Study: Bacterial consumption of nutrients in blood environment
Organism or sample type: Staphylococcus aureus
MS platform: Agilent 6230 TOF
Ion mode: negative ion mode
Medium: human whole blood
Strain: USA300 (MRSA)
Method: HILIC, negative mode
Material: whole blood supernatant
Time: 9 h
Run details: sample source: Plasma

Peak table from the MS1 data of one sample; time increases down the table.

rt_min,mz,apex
18.66,356.913,7.9e3
18.66,342.996,7.3e3
18.66,352.919,6.6e3
18.66,528.842,6.1e3
18.68,171.064,7.5e3
18.68,205.959,7.0e3
18.68,486.862,6.3e3
18.68,422.864,5.8e3
18.70,317.940,6.7e3
18.70,335.930,6.5e3
18.70,454.861,6.4e3
18.71,474.875,6.9e3
18.71,482.857,6.3e3
18.75,294.894,7.4e3
18.76,522.831,6.9e3
18.76,532.833,6.6e3
18.76,524.828,5.9e3
18.78,111.859,1.2e4
18.81,424.884,6.9e3
18.83,506.866,8.0e3
18.83,231.953,6.5e3
18.83,338.902,6.4e3
18.83,456.868,6.3e3
18.83,195.940,6.2e3
18.85,196.951,1.0e4
18.85,175.963,7.3e3
18.85,500.852,6.3e3
18.85,396.903,5.8e3
18.86,452.859,7.4e3
18.86,544.835,6.5e3
18.88,490.874,7.0e3
18.88,252.932,6.9e3
18.88,484.872,6.9e3
18.91,352.913,7.6e3
18.93,205.959,8.4e3
18.95,322.920,8.0e3
18.95,362.934,7.8e3
18.95,460.867,7.3e3
18.96,466.873,8.0e3
18.96,195.935,5.9e3
18.98,262.929,9.2e3
18.98,424.889,6.8e3
19.03,205.962,7.1e3
19.03,474.875,6.1e3
19.05,155.006,3.2e4
19.05,294.947,8.0e3
19.06,368.899,1.3e4
19.06,444.889,7.3e3
19.06,490.870,6.7e3
19.06,456.872,6.1e3
19.08,346.908,1.2e4
19.08,356.914,1.0e4
19.08,398.904,7.7e3
19.08,514.839,6.4e3
19.10,500.852,6.5e3
19.10,235.032,6.0e3
19.11,290.933,9.3e3
19.11,498.836,6.6e3
19.13,524.835,6.1e3
19.15,351.928,7.8e3
19.15,284.943,7.5e3
19.15,116.957,6.6e3
19.21,362.934,8.8e3
19.23,128.971,1.4e4
19.23,186.971,1.1e4
19.23,322.920,7.7e3
19.23,396.909,6.3e3
19.25,289.941,9.1e3
19.25,276.925,7.3e3
19.25,454.855,6.4e3
19.25,446.883,6.2e3
19.25,582.841,6.0e3
19.26,360.888,6.4e3
19.28,196.949,1.1e4
19.28,281.005,1.1e4
19.30,211.961,9.4e3
19.31,212.955,1.2e4
19.31,221.956,6.5e3
19.31,424.889,6.3e3
19.35,195.941,6.6e3
19.36,240.932,1.1e4
19.36,335.928,5.9e3
19.38,294.894,8.2e3
19.38,205.962,6.9e3
19.38,252.937,6.8e3
19.38,94.011,6.0e3
19.40,175.966,7.6e3
19.41,289.940,8.5e3
19.43,211.956,9.6e3
19.43,490.877,7.9e3
19.43,276.923,7.0e3
19.43,284.945,6.9e3
19.43,528.843,6.1e3
19.45,452.855,5.9e3
19.46,474.877,7.2e3
19.46,460.869,6.8e3
19.48,454.860,7.2e3
19.48,464.846,7.1e3
19.48,206.957,6.5e3
19.50,209.954,1.8e4
